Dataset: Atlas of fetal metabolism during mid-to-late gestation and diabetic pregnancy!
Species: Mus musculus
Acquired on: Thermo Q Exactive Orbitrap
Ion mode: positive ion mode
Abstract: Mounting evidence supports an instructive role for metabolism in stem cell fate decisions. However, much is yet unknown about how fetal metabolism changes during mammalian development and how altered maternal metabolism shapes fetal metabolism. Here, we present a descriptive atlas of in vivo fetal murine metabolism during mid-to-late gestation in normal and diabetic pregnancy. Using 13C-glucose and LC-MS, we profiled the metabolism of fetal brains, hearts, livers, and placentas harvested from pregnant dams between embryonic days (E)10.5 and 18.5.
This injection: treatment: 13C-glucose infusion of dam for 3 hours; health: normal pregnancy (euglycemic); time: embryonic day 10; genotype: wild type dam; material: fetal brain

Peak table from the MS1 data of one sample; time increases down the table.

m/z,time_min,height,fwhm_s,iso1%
222.108,9.67,6.5e4,16,-
159.040,9.67,4.8e4,16,-
242.641,9.67,4.2e4,23,21
223.111,9.67,3.3e4,16,-
281.117,9.67,2.3e4,20,-
319.113,9.67,2.2e4,16,-
546.998,9.67,2.1e4,23,-
160.043,9.67,2.0e4,16,-
224.115,9.67,1.8e4,13,-
137.055,9.67,1.6e4,16,-
709.933,9.67,1.4e4,34,-
710.221,9.67,1.3e4,34,-
719.089,9.67,1.3e4,23,-
647.935,9.67,1.2e4,23,-
586.975,9.67,1.2e4,23,-
567.969,9.67,1.1e4,23,-
643.925,9.67,1.0e4,13,-
206.102,9.67,8.9e3,161,-
199.032,9.72,7.4e4,20,-
280.113,9.72,5.3e4,20,-
200.036,9.72,3.7e4,20,-
201.039,9.72,2.0e4,16,-
282.120,9.72,1.7e4,13,-
183.040,9.72,1.4e4,20,-
215.006,9.72,1.3e4,16,-
145.097,9.72,1.1e4,68,-
551.952,9.72,9.7e3,16,-
208.093,9.72,9.2e3,13,-
243.074,9.78,1.3e5,27,-
278.063,9.78,9.8e4,20,-
375.114,9.78,9.2e4,17,15
261.037,9.78,5.8e4,20,30
283.018,9.78,5.4e4,20,-
284.083,9.78,4.9e4,20,-
279.066,9.78,3.9e4,20,-
281.073,9.78,3.6e4,17,-
744.081,9.78,3.1e4,20,36
280.070,9.78,2.8e4,20,-
289.038,9.78,2.7e4,17,-
225.016,9.78,2.7e4,17,-
243.026,9.78,2.5e4,20,-
264.047,9.78,2.0e4,20,-
284.022,9.78,1.9e4,17,-
221.149,9.78,1.7e4,20,-
286.028,9.78,1.6e4,17,-
231.036,9.78,1.4e4,13,-
273.147,9.78,1.4e4,23,-
285.025,9.78,1.3e4,13,-
709.790,9.78,1.1e4,30,-
226.018,9.78,1.1e4,13,-
397.164,9.78,9.7e3,20,-
200.128,9.78,8.4e3,381,-
277.102,9.83,5.6e4,17,-
211.035,9.83,1.6e4,17,-
174.112,9.83,1.4e4,471,-
212.069,9.83,1.4e4,17,-
290.145,9.83,1.1e4,13,-
206.152,9.83,1.0e4,31,-
710.076,9.83,1.0e4,61,-
156.128,9.83,8.5e3,54,-
276.155,9.89,1.8e5,20,11
304.161,9.89,1.6e5,20,12
408.161,9.89,1.2e5,17,19
117.102,9.89,5.9e4,27,-
380.129,9.89,2.2e4,17,-
265.056,9.89,2.1e4,31,-
475.203,9.89,1.6e4,17,-
516.184,9.89,1.3e4,14,-
298.137,9.89,1.3e4,14,-
488.163,9.89,1.3e4,14,-
621.443,9.89,1.1e4,48,-
351.068,9.89,9.7e3,20,-
286.201,9.89,7.4e3,23,-
187.096,9.89,6.8e3,125,-
147.113,9.94,2.3e5,27,6
327.079,9.94,2.2e5,21,12
350.155,9.94,1.5e5,17,15
343.053,9.94,4.9e4,21,-
336.139,9.94,3.2e4,21,-
380.857,9.94,2.2e4,34,-
631.169,9.94,2.2e4,14,-
203.073,9.94,1.9e4,24,-
538.167,9.94,1.8e4,21,-
373.911,9.94,1.8e4,81,-
287.087,9.94,1.3e4,17,-
447.038,9.94,1.3e4,14,-
190.010,9.94,7.6e3,17,-
198.123,9.94,7.4e3,395,-
164.008,9.94,7.2e3,14,-
216.123,9.94,6.6e3,20,-
240.925,10.00,6.9e4,41,-
308.108,10.00,3.1e4,24,-
404.025,10.00,3.0e4,24,-
158.922,10.00,2.3e4,44,-
478.834,10.00,1.9e4,51,-
262.139,10.00,1.7e4,21,-
187.000,10.00,1.4e4,24,-
212.148,10.00,1.4e4,55,-
256.899,10.00,1.2e4,68,-
297.916,10.00,1.2e4,48,-
328.994,10.00,1.2e4,14,-
379.915,10.00,1.2e4,38,-
360.883,10.00,8.6e3,34,-
452.843,10.00,7.7e3,30,-
217.179,10.00,7.6e3,418,-
139.123,10.00,6.0e3,24,-
142.948,10.06,1.3e5,48,-
290.098,10.06,1.2e5,21,12
192.050,10.06,1.0e5,17,-
204.147,10.06,4.1e4,24,-
262.907,10.06,2.8e4,41,-
203.120,10.06,2.5e4,14,-
203.140,10.06,2.1e4,24,-
300.891,10.06,2.1e4,31,-
275.934,10.06,1.1e4,58,-
354.035,10.06,8.5e3,31,-
395.893,10.06,7.9e3,27,-
322.965,10.06,7.5e3,14,-
340.080,10.12,4.1e4,21,-
332.053,10.12,3.1e4,134,-
134.118,10.12,2.3e4,28,-
316.961,10.12,2.1e4,68,-
260.010,10.12,1.8e4,44,-
395.086,10.12,1.4e4,17,-
330.072,10.12,1.3e4,130,-
667.168,10.12,9.5e3,14,-
191.066,10.12,9.2e3,24,-
183.975,10.12,9.0e3,17,-
156.098,10.12,8.6e3,31,-
205.004,10.12,8.0e3,38,-
236.112,10.12,7.1e3,52,-
621.568,10.12,6.7e3,14,-
746.097,10.18,5.6e4,17,25
189.134,10.18,1.7e4,44,-
203.117,10.18,1.5e4,21,-
244.033,10.18,1.1e4,31,-
189.123,10.18,9.4e3,172,-
226.180,10.18,6.6e3,115,-
300.201,10.18,6.3e3,45,-
257.153,10.23,1.2e5,61,-
212.127,10.23,1.2e5,38,7
238.038,10.23,4.0e4,21,-
382.200,10.23,4.0e4,17,-
172.097,10.23,2.0e4,474,-
537.098,10.23,1.4e4,14,-
311.199,10.23,1.3e4,28,-
205.154,10.23,1.3e4,31,-
423.182,10.23,1.2e4,51,-
519.178,10.23,1.2e4,17,-
735.097,10.23,1.1e4,14,-
177.957,10.23,1.0e4,28,-
484.116,10.23,9.2e3,14,-
83.061,10.23,9.1e3,104,-
92.071,10.23,8.5e3,112,-
151.086,10.23,8.4e3,146,-
171.053,10.23,8.2e3,31,-
103.087,10.23,7.8e3,66,-
185.117,10.23,7.6e3,115,-
232.118,10.23,7.5e3,69,-
116.107,10.23,7.0e3,121,-
169.086,10.23,7.0e3,38,-
286.201,10.23,6.9e3,34,-
220.133,10.23,6.8e3,129,-
166.050,10.23,6.6e3,48,-
280.935,10.23,6.5e3,31,-
260.128,10.23,6.0e3,31,-
212.091,10.29,2.1e5,45,-
315.158,10.29,1.8e5,24,14
212.060,10.29,1.3e5,52,7
212.015,10.29,8.2e4,10,11
277.102,10.29,7.2e4,17,16
308.082,10.29,4.9e4,21,-
590.088,10.29,3.6e4,17,31
657.122,10.29,3.4e4,17,-
651.112,10.29,3.4e4,14,-
342.201,10.29,3.0e4,31,-
669.078,10.29,2.8e4,17,-
749.080,10.29,2.7e4,21,23
176.092,10.29,1.9e4,152,-
824.245,10.29,1.8e4,14,-
70.571,10.29,1.7e4,14,-
671.074,10.29,1.4e4,14,-
104.059,10.29,1.0e4,52,-
171.088,10.29,8.7e3,48,-
869.078,10.29,8.3e3,14,-
354.284,10.29,7.8e3,31,-
330.202,10.29,7.6e3,108,-
240.170,10.29,7.4e3,149,-
245.149,10.29,7.2e3,59,-
156.055,10.29,7.2e3,21,-
200.184,10.29,7.1e3,79,-
170.129,10.29,6.3e3,101,-
306.181,10.29,6.1e3,90,-
421.321,10.29,5.3e3,21,-
212.131,10.35,1.2e5,27,7
212.064,10.35,1.1e5,48,8
612.126,10.35,3.8e4,14,-
252.144,10.35,2.1e4,478,-
755.094,10.35,1.5e4,17,-
342.169,10.35,8.8e3,209,-
